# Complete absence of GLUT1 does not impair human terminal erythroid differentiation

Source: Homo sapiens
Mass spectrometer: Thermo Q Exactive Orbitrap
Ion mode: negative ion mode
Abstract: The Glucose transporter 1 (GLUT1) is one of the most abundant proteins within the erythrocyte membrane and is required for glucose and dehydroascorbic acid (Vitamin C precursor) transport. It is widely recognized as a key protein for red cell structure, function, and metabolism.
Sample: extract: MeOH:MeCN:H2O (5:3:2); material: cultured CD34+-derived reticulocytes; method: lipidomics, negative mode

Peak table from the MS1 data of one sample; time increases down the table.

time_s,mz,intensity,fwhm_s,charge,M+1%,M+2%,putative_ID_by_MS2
91,377.106,2.9e6,3,-,-,-,
91,362.158,2.5e6,4,1,29,-,
91,299.162,2.5e6,4,1,30,-,
91,315.136,2.1e6,4,1,30,-,
91,293.176,2.0e6,4,1,34,-,C17H25O4-
91,211.557,1.7e6,4,-,-,-,
91,419.192,1.6e6,4,1,38,7,
91,291.160,1.6e6,4,-,-,-,
91,158.974,1.3e6,5,1,16,-,
91,232.183,1.2e6,4,-,-,-,
91,453.142,1.0e6,4,-,-,-,
91,672.309,1.0e6,4,1,34,-,
91,378.132,1.0e6,3,-,-,-,
91,454.140,1.0e6,4,1,28,-,
91,221.118,9.2e5,4,-,-,-,
91,637.359,8.7e5,4,-,-,-,
91,555.369,8.5e5,4,-,-,-,
91,175.112,7.3e5,4,-,-,-,
91,309.171,6.9e5,6,-,-,-,
91,435.170,6.9e5,4,-,-,-,
91,278.665,6.4e5,4,-,-,-,
91,311.223,4.8e5,6,-,-,-,
91,615.306,4.1e5,4,-,-,-,
91,397.140,3.3e5,4,-,-,-,
91,221.154,3.2e5,4,-,-,-,
91,220.146,2.7e5,4,-,-,-,
91,599.332,2.7e5,4,-,-,-,
92,211.133,3.5e5,5,-,-,-,
93,364.249,6.4e5,2,-,-,-,
95,217.003,1.5e6,125,-,-,-,
95,141.016,6.4e5,101,-,-,-,
95,209.154,4.3e6,3,1,13,-,
95,249.149,5.3e5,2,1,15,-,C15H21O3-
96,171.138,4.3e6,3,1,11,1,
96,291.197,5.8e5,2,1,18,-,
98,275.165,4.6e5,3,1,17,-,
100,289.181,7.5e5,2,1,19,-,C18H25O3-
101,263.165,5.8e5,3,1,18,-,
101,313.181,2.4e5,3,1,26,-,
101,473.218,2.3e5,3,1,25,-,
102,395.243,1.4e8,3,1,24,4,
102,458.239,9.9e6,3,1,25,4,
102,431.220,3.9e6,3,1,25,29,
102,234.975,1.4e6,71,-,-,-,
102,479.276,1.1e6,3,1,34,5,
102,477.247,1.0e6,3,1,27,-,
102,236.971,6.1e5,94,-,-,-,
102,525.249,3.7e5,6,1,38,8,
102,512.182,2.6e5,2,1,28,-,
103,351.120,8.5e5,6,1,18,-,
103,391.286,7.7e5,3,1,22,-,
103,339.120,7.3e5,6,1,16,3,
103,393.228,2.7e6,3,1,24,23,C22H33O6-
103,235.973,2.0e6,109,-,-,-,
105,351.218,6.7e5,2,1,22,-,
106,194.082,2.3e5,3,1,12,-,
106,293.176,9.7e5,3,1,18,2,C17H25O4-
108,271.228,3.3e5,14,1,17,-,
110,265.148,4.2e6,3,1,12,5,
111,377.233,3.3e5,2,-,-,-,
112,297.153,2.1e6,3,1,16,5,
113,185.154,8.6e5,4,1,12,-,
114,291.197,2.3e5,2,1,18,-,
115,295.228,4.9e5,3,1,19,-,
116,313.079,6.0e5,3,-,-,-,
116,297.047,3.5e5,3,-,-,-,
117,309.174,1.2e6,3,1,15,-,
117,269.212,4.5e5,20,1,19,-,
118,422.328,2.4e5,3,1,31,-,
118,233.154,9.7e5,2,1,17,-,
120,353.200,8.4e5,2,1,18,4,
121,311.169,6.1e6,3,1,18,4,
121,397.226,4.5e5,2,1,19,-,
121,376.226,4.2e5,11,1,20,-,
122,495.381,3.7e5,2,1,36,-,
122,544.268,3.2e5,3,1,28,-,
125,199.170,6.0e6,2,1,12,-,
126,329.161,2.0e6,2,1,17,6,
126,273.135,1.4e6,2,1,9,6,
126,389.182,4.1e5,2,1,23,-,
127,293.179,1.5e6,2,1,15,4,
129,325.184,7.0e6,3,1,19,4,
129,243.899,1.1e6,39,-,-,-,
129,271.228,3.4e5,3,1,15,-,C16H31O3-
129,245.895,4.4e5,40,-,-,-,
129,244.897,4.1e5,37,1,4,-,
129,198.904,2.2e5,35,-,-,-,
131,666.060,3.5e5,3,1,46,14,
132,378.241,3.4e6,8,1,22,2,
132,279.233,3.5e5,3,1,18,-,
133,158.974,7.3e5,23,-,-,-,
133,337.206,4.7e5,2,1,16,-,
133,602.348,4.4e5,5,1,34,6,
133,450.263,2.4e5,3,1,21,-,
133,225.186,2.4e5,4,1,15,-,
134,165.040,5.2e5,3,1,3,7,
134,149.008,3.4e5,3,-,-,-,
134,450.359,2.3e5,3,1,28,-,
134,539.338,9.1e5,3,1,34,8,
134,638.331,3.4e5,3,1,31,-,
